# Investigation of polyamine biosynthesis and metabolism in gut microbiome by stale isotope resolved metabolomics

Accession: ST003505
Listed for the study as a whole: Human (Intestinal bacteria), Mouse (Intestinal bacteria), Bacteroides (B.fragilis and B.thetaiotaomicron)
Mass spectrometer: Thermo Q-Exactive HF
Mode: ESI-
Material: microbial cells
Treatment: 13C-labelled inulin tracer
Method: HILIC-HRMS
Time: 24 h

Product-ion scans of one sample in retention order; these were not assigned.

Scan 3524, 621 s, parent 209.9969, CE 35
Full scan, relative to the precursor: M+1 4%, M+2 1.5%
# m/z (Th)	Abund
68.994	0.74
75.964	0.08
78.101	0.08
78.957	1.00
79.906	0.08
80.963	0.10
96.967	0.11
104.993	0.16
114.105	0.09
122.070	0.19
144.005	0.09
144.027	0.09
166.052	0.20
166.991	0.20
186.949	0.10

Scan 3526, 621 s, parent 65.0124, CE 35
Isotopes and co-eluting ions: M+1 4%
# m/z (Th)	Abund
63.990	0.01
64.005	0.01
65.012	1.00

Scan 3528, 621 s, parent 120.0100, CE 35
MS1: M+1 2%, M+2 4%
# m/z (Th)	Abund
74.031	0.04
75.034	0.47
76.037	0.17
79.955	0.12
93.032	1.00
101.013	0.03
102.016	0.02
120.010	0.04

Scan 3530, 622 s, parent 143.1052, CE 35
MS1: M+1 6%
# m/z (Th)	Abund
78.998	0.02
83.012	0.02
98.005	0.01
99.043	0.02
99.923	0.14
100.020	0.01
143.105	1.00

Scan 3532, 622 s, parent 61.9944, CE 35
# m/z (Th)	Abund
60.991	1.00
61.986	0.46

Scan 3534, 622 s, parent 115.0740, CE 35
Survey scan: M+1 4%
# m/z (Th)	Abund
59.012	0.03
68.049	0.01
70.055	0.26
70.981	0.03
71.012	0.14
74.005	0.04
83.012	0.23
86.035	0.01
86.050	0.03
115.074	1.00

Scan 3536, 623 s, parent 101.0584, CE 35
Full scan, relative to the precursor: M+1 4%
# m/z (Th)	Abund
56.994	0.07
60.991	0.01
98.860	0.01
101.058	1.00

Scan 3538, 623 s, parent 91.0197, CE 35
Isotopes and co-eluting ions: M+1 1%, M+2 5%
# m/z (Th)	Abund
59.965	0.05
74.989	1.00
75.960	0.04
75.988	0.04
91.020	0.23

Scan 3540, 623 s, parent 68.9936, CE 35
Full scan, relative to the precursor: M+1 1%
# m/z (Th)	Abund
54.035	0.01
68.994	1.00

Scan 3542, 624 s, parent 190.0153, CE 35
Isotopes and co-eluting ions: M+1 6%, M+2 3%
# m/z (Th)	Abund
58.994	0.31
68.048	0.41
74.005	0.01
84.043	0.05
85.027	0.01
87.006	0.03
102.983	0.11
111.006	0.07
112.038	1.00
113.041	0.06
120.043	0.03
146.026	0.06
147.007	0.01
190.015	0.04

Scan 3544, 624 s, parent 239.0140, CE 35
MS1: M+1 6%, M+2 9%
# m/z (Th)	Abund
64.950	0.04
71.989	0.02
74.005	0.60
75.008	0.01
86.022	0.10
117.994	0.04
120.010	1.00
121.013	0.03
151.982	0.11
223.026	0.04
239.014	0.02

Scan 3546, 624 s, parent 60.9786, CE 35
# m/z (Th)	Abund
60.991	1.00

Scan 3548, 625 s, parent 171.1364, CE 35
# m/z (Th)	Abund
78.957	1.00
84.007	0.01
96.967	0.08
127.074	0.03
171.137	0.34

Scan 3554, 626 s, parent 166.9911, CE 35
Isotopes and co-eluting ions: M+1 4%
# m/z (Th)	Abund
68.994	1.00
69.997	0.01
166.991	0.05

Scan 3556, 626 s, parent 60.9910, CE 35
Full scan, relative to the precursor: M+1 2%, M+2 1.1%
# m/z (Th)	Abund
60.991	1.00

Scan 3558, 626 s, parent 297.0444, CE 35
# m/z (Th)	Abund
74.988	0.03
78.957	0.05
89.040	0.01
92.999	0.02
96.967	0.01
149.007	0.97
150.006	0.07
223.025	0.05
264.982	0.54
265.983	0.10
266.960	0.01
281.013	0.28
282.013	0.04
282.993	0.10
283.991	0.01
297.045	1.00

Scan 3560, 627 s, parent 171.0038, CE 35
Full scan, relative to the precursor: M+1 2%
# m/z (Th)	Abund
78.957	1.00
84.007	0.01
96.967	0.09
127.074	0.03
171.004	0.18

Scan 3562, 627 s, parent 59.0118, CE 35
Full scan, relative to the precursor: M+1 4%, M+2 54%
# m/z (Th)	Abund
57.974	0.01
59.012	1.00

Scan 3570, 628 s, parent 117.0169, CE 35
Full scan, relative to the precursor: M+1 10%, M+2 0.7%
# m/z (Th)	Abund
73.027	1.00
74.031	0.08
99.006	0.09
117.017	0.23

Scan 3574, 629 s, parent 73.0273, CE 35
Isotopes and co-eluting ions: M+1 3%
# m/z (Th)	Abund
57.992	0.04
61.087	0.01
70.981	0.01
73.027	1.00

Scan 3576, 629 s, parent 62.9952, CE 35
# m/z (Th)	Abund
61.986	1.00
62.995	0.08

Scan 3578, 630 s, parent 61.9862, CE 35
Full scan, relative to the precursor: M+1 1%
# m/z (Th)	Abund
60.971	0.01
60.991	1.00
61.986	0.49

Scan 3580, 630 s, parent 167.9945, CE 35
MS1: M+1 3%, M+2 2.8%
# m/z (Th)	Abund
68.994	1.00
69.997	0.03
71.012	0.01
80.963	0.03
150.968	0.02
167.995	0.04

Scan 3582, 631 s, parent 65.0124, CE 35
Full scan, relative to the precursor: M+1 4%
# m/z (Th)	Abund
63.991	0.01
64.005	0.01
65.012	1.00

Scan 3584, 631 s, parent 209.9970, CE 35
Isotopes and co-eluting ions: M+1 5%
# m/z (Th)	Abund
68.994	0.59
71.012	0.15
78.957	1.00
90.894	0.07
104.993	0.20
121.027	0.13
122.070	0.36
122.973	0.54
142.990	0.14
150.968	0.14
166.052	0.15
166.991	0.35
192.989	0.12
205.042	0.08

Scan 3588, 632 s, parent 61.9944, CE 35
# m/z (Th)	Abund
60.991	1.00
61.986	0.46

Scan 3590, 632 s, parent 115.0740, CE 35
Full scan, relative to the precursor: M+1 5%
# m/z (Th)	Abund
59.012	0.01
62.985	0.01
70.055	0.05
71.012	0.18
83.012	0.24
84.015	0.01
115.074	1.00

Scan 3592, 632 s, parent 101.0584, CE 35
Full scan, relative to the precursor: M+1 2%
# m/z (Th)	Abund
56.994	0.07
57.032	0.03
60.991	0.02
70.076	0.01
77.969	0.01
101.058	1.00

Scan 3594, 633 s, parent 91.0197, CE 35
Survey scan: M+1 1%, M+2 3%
# m/z (Th)	Abund
59.965	0.05
74.989	1.00
75.960	0.04
75.988	0.04
91.020	0.27

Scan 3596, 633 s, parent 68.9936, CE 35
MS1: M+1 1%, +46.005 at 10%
# m/z (Th)	Abund
50.002	0.01
68.994	1.00

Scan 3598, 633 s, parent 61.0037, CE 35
# m/z (Th)	Abund
60.991	1.00

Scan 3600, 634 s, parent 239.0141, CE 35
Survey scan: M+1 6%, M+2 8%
# m/z (Th)	Abund
64.950	0.07
71.989	0.03
74.005	0.73
75.008	0.01
86.022	0.11
117.994	0.04
120.010	1.00
121.014	0.02
151.982	0.14
223.026	0.10
239.015	0.02

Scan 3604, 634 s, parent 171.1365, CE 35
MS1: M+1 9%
# m/z (Th)	Abund
78.957	1.00
96.967	0.10
127.074	0.06
171.137	0.87

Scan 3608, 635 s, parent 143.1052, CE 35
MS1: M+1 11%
# m/z (Th)	Abund
58.919	0.01
61.905	0.01
74.944	0.01
78.998	0.01
83.012	0.01
99.043	0.01
99.923	0.06
100.020	0.01
141.125	0.01
143.105	1.00

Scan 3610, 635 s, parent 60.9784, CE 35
# m/z (Th)	Abund
60.991	1.00

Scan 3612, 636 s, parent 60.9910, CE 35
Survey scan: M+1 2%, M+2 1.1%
# m/z (Th)	Abund
60.991	1.00

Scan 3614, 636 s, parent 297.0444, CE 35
# m/z (Th)	Abund
74.989	0.05
78.957	0.09
89.040	0.01
92.999	0.04
96.967	0.04
149.007	1.00
150.007	0.07
223.025	0.05
264.982	0.55
265.983	0.10
281.014	0.27
282.013	0.04
282.992	0.08
283.993	0.01
297.045	0.81

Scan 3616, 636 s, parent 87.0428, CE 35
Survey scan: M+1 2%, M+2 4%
# m/z (Th)	Abund
52.962	0.01
87.043	1.00

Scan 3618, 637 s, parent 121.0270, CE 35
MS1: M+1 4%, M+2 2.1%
# m/z (Th)	Abund
75.034	0.08
76.037	0.12
79.955	0.03
93.032	1.00
94.027	0.07
94.036	0.08
121.027	0.38

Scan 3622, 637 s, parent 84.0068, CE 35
# m/z (Th)	Abund
51.080	0.60
57.032	1.00
64.899	0.66

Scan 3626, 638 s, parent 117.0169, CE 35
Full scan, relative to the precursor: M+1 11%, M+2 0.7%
# m/z (Th)	Abund
73.027	1.00
74.031	0.08
99.006	0.10
117.017	0.26

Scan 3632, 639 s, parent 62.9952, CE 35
# m/z (Th)	Abund
61.986	1.00
62.983	0.01
62.995	0.07

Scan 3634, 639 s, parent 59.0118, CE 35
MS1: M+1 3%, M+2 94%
# m/z (Th)	Abund
57.974	0.01
59.012	1.00

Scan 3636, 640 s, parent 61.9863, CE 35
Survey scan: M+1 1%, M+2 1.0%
# m/z (Th)	Abund
52.912	0.01
61.986	1.00

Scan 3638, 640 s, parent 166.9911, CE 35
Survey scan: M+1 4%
# m/z (Th)	Abund
68.994	1.00
69.997	0.01
166.991	0.07

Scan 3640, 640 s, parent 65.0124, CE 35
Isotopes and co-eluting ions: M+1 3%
# m/z (Th)	Abund
64.005	0.01
65.012	1.00

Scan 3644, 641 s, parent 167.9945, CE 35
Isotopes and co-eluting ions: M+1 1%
# m/z (Th)	Abund
68.994	1.00
69.997	0.03
167.995	0.02

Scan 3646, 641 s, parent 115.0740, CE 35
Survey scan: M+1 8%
# m/z (Th)	Abund
70.055	0.01
71.012	0.16
83.012	0.23
115.074	1.00

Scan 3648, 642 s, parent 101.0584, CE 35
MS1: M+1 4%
# m/z (Th)	Abund
56.994	0.07
57.032	0.01
60.991	0.03
101.058	1.00

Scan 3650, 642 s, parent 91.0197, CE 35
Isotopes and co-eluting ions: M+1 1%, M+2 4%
# m/z (Th)	Abund
59.965	0.04
74.989	1.00
75.960	0.06
75.988	0.05
91.020	0.27

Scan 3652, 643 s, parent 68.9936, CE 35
# m/z (Th)	Abund
68.012	0.01
68.994	1.00

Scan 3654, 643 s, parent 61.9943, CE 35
# m/z (Th)	Abund
60.991	1.00
61.986	0.58

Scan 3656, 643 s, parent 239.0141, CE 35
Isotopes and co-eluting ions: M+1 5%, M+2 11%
# m/z (Th)	Abund
64.950	0.05
71.989	0.02
74.005	0.60
75.008	0.01
86.022	0.11
91.020	0.04
117.995	0.04
120.010	1.00
121.013	0.02
151.982	0.11
223.026	0.48
224.026	0.07

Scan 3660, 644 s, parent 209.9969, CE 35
# m/z (Th)	Abund
68.993	1.00
73.036	0.13
78.957	0.89
104.994	0.27
120.994	0.21
121.027	0.28
122.022	0.15
128.033	0.63
166.052	0.59
166.991	0.84

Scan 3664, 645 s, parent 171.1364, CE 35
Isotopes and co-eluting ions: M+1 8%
# m/z (Th)	Abund
78.957	0.46
96.958	0.01
96.967	0.04
127.074	0.08
128.033	0.01
128.077	0.01
171.137	1.00

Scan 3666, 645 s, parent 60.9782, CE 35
# m/z (Th)	Abund
60.991	1.00

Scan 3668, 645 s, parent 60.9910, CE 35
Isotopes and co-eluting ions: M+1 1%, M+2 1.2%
# m/z (Th)	Abund
60.991	1.00

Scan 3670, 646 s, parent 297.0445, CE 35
# m/z (Th)	Abund
74.989	0.03
78.957	0.03
92.999	0.03
96.967	0.01
149.007	1.00
150.007	0.06
223.026	0.05
264.982	0.50
265.982	0.11
281.014	0.27
282.014	0.05
282.992	0.09
297.045	0.94

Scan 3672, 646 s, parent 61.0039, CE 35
# m/z (Th)	Abund
60.991	1.00

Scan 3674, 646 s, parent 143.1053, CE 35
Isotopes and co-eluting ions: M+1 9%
# m/z (Th)	Abund
56.978	0.02
58.994	0.01
78.998	0.01
83.011	0.02
84.959	0.01
98.005	0.02
99.043	0.01
99.923	0.04
100.020	0.19
143.105	1.00

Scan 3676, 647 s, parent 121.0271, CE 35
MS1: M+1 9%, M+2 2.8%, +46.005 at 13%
# m/z (Th)	Abund
79.955	0.03
93.032	1.00
94.028	0.04
94.035	0.06
121.027	0.41

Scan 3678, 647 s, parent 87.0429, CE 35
# m/z (Th)	Abund
58.994	0.02
66.918	0.01
78.098	0.01
87.043	1.00

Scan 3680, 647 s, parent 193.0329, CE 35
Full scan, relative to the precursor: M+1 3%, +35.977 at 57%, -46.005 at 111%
# m/z (Th)	Abund
59.012	0.57
71.012	0.60
72.991	0.98
73.027	0.17
78.957	0.12
85.027	0.71
87.006	0.06
89.022	0.25
95.012	0.14
101.022	0.29
103.001	0.29
113.022	1.00
115.048	0.17
129.017	0.12
130.990	0.51
131.033	0.13
132.988	0.20
152.995	0.15
157.012	0.06
175.023	0.06
180.040	0.06
193.033	0.19
